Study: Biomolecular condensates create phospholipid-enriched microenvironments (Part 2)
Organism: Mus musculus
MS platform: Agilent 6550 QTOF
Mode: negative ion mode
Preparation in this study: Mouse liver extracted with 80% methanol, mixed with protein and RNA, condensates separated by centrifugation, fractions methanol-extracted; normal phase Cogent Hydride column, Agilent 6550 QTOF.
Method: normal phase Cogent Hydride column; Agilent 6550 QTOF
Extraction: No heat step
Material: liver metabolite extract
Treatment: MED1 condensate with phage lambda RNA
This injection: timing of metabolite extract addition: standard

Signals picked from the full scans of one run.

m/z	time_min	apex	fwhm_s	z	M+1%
165.040	4.07	2.8e4	7	-	-
218.033	4.09	3.6e4	24	-	-
36.965	4.09	2.9e4	12	-	-
463.188	4.10	3.9e4	62	-	-
131.035	4.10	2.8e4	15	-	-
331.035	4.10	2.7e4	8	-	-
244.988	4.27	2.8e4	57	-	-
405.020	4.32	2.9e4	32	-	-
383.101	4.42	4.1e4	22	-	-
294.984	4.43	3.0e4	51	-	-
282.085	4.58	3.4e4	17	-	-
134.895	4.58	2.9e4	34	-	-
39.004	4.63	3.4e4	75	-	-
118.991	4.65	4.4e4	103	-	-
252.998	4.68	2.5e4	22	-	-
226.996	4.70	2.6e4	32	-	-
255.233	4.78	3.5e4	66	-	-
293.892	4.78	3.0e4	17	-	-
283.264	4.82	3.1e4	32	-	-
248.085	4.83	2.8e4	19	-	-
192.991	4.83	2.8e4	44	-	-
605.156	4.87	4.5e4	53	-	-
114.934	4.87	3.5e4	48	-	-
143.083	4.91	3.2e4	57	-	-
187.073	4.96	4.4e4	165	-	-
195.906	4.96	3.7e4	41	-	-
468.992	4.96	2.4e4	7	-	-
165.020	4.98	2.6e4	27	-	-
220.989	5.01	3.3e4	106	-	-
241.011	5.06	3.0e4	48	-	-
616.104	5.10	2.8e4	19	-	-
581.153	5.20	2.3e4	6	-	-
168.015	5.23	4.4e4	15	-	-
111.947	5.23	2.6e4	6	-	-
289.062	5.26	4.5e4	9	-	-
123.545	5.39	3.6e4	41	-	-
333.038	5.44	4.4e4	125	-	-
605.156	5.46	4.3e4	71	-	-
138.986	5.48	3.5e4	56	-	-
39.004	5.53	2.6e4	7	-	-
194.997	5.63	3.1e4	10	-	-
168.988	6.12	3.1e4	12	-	-
194.993	6.20	2.7e4	14	-	-
341.109	6.30	3.8e4	9	-	-
306.040	6.34	4.0e4	33	-	-
458.120	6.40	4.0e4	7	-	-
305.045	6.54	3.4e4	8	-	-
874.095	6.63	4.1e4	7	-	-
749.079	6.63	3.3e4	5	-	-
918.154	6.63	2.7e4	5	-	-
499.050	6.65	3.8e4	7	-	-
195.051	7.05	4.1e4	11	-	-
224.024	7.31	4.1e4	11	-	-
188.982	7.35	2.5e4	12	-	-
73.040	7.36	2.9e4	5	-	-
389.050	7.59	3.1e4	22	-	-
329.039	7.59	2.8e4	39	-	-
60.017	7.61	2.6e4	9	-	-
324.094	7.74	3.5e4	8	-	-
100.934	7.74	2.9e4	36	-	-
565.128	8.07	3.4e4	4	-	-
138.985	8.17	2.5e4	7	-	-
684.051	8.21	2.8e4	13	-	-
393.011	8.22	4.4e4	69	-	-
282.021	8.27	3.0e4	22	-	-
389.014	8.30	3.8e4	63	-	-
173.009	8.30	3.2e4	5	-	-
352.052	8.40	4.3e4	35	-	-
68.996	8.40	4.0e4	142	-	-
650.058	8.40	3.1e4	8	-	-
145.540	8.49	3.4e4	39	-	-
229.012	8.50	2.9e4	4	-	-
331.556	8.55	4.3e4	18	-	-
127.077	8.55	2.8e4	4	-	-
148.044	8.59	3.3e4	6	-	-
162.983	8.60	3.5e4	134	-	-
71.014	8.60	2.8e4	4	-	-
622.133	8.60	2.5e4	13	-	-
268.049	8.62	4.1e4	6	-	-
89.024	8.62	3.5e4	6	-	-
235.993	8.62	3.3e4	7	-	-
308.996	8.62	2.3e4	4	-	-
560.078	8.64	3.2e4	13	-	-
1034.992	8.69	4.2e4	96	-	-
188.982	8.69	3.8e4	139	-	-
252.999	8.69	2.5e4	21	-	-
251.004	8.70	3.9e4	6	-	-
640.139	8.73	4.5e4	6	-	-
244.987	8.75	2.3e4	21	-	-
607.133	8.77	2.4e4	10	-	-
99.009	8.79	3.8e4	10	-	-
195.906	8.79	3.7e4	78	-	-
170.992	8.79	2.3e4	17	-	-
249.977	8.80	2.6e4	90	-	-
138.985	8.82	2.9e4	94	-	-
289.961	8.82	2.9e4	6	-	-
220.988	8.82	2.2e4	18	-	-
250.002	8.84	2.6e4	9	-	-
146.046	8.85	4.2e4	14	-	-
250.093	8.85	3.4e4	5	-	-
